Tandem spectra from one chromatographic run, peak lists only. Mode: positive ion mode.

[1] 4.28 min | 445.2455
90.0800 3
93.0714 3
120.9825 7
124.8749 3
138.9930 10
145.1045 13
179.0346 11
183.9251 4
209.2334 4
244.7899 4
267.9676 7
300.1440 27
316.8579 31
326.8530 17
341.0210 6
356.9008 49
387.7812 10
405.7907 66
409.3120 7
415.7874 31
427.3198 12
445.2433 100

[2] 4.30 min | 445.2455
149.0708 5
181.0197 4
195.0267 4
197.1660 6
223.0518 5
237.1960 4
330.2037 4
341.1114 7
357.0283 6
385.1252 15
386.2555 7
387.2492 7
389.1430 4
391.2544 8
399.2071 18
401.1618 7
409.2506 33
417.3232 7
426.2994 18
427.2606 100
428.2010 10
429.0659 60

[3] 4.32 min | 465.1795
331.1592 5
387.2106 64
408.2738 3
409.1362 89
433.1481 100

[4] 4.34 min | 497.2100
97.0047 18
149.0363 6
167.0468 8
181.0261 6
189.0312 19
195.0419 6
197.0574 52
241.0626 14
245.0938 100
301.1562 38
313.1203 4
314.1234 8
369.1825 5
370.1856 18
371.1886 6
391.1068 6
401.2087 56
419.2196 16
439.1279 4
440.1315 21
441.1334 10
447.1693 12

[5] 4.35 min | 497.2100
196.9356 13
301.0204 4
370.1058 4
401.1350 45
419.0932 100
439.0447 6
440.0441 26
441.0583 14
447.0600 27
465.0687 54
479.0862 25

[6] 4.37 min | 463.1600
275.0081 11
351.0394 15
407.1021 100
463.1645 32

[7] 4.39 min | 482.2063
126.9355 11
129.9917 10
163.8464 11
177.9984 12
204.7664 11
206.9470 11
250.9806 12
289.6946 12
331.1221 16
339.2502 100
388.4496 11
409.1184 25
465.1853 13

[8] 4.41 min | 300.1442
122.0609 11
125.0135 6
128.0380 9
129.0016 6
168.0513 7
172.0474 9
185.1100 6
186.2389 4
198.9983 6
203.0178 4
207.0640 12
226.1952 6
228.2340 7
230.2022 21
234.2311 15
241.8820 7
254.2252 23
257.0272 5
265.3270 13
272.7629 17
282.2524 76
283.2563 100

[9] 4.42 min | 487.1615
244.2386 4
307.2879 3
327.1937 3
357.0056 3
358.9282 3
367.1637 3
371.3189 4
382.4211 3
385.3333 2
397.2756 2
398.1972 3
401.7394 3
425.1555 3
427.2736 6
429.1514 10
431.3028 3
443.1951 11
451.2973 5
468.4317 10
469.3010 46
470.3115 5
487.1588 100

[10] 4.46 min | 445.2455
138.0122 7
204.2127 6
213.0212 6
259.2165 6
279.0146 11
293.3012 8
329.1823 13
338.9888 6
341.2617 9
363.2234 6
377.2234 9
382.0577 7
385.2217 35
391.3290 9
399.3266 25
401.3714 8
409.2514 27
416.4417 6
417.0946 9
427.2267 79
429.0355 100
436.9690 22

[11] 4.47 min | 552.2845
195.1311 7
283.1013 5
311.1137 4
319.1108 4
327.1660 4
397.2578 3
409.1674 6
454.0221 4
465.1034 100
477.5069 3
493.1944 3
494.1436 5
503.4559 6
508.2999 7
525.0131 6
533.2919 21
534.4352 23
535.2134 7
543.4387 5

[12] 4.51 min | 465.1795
331.0786 5
377.0409 3
387.1222 62
409.0738 67
433.0972 100
447.2846 4

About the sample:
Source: Homo sapiens
MS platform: LTQ Velos ETD
Sample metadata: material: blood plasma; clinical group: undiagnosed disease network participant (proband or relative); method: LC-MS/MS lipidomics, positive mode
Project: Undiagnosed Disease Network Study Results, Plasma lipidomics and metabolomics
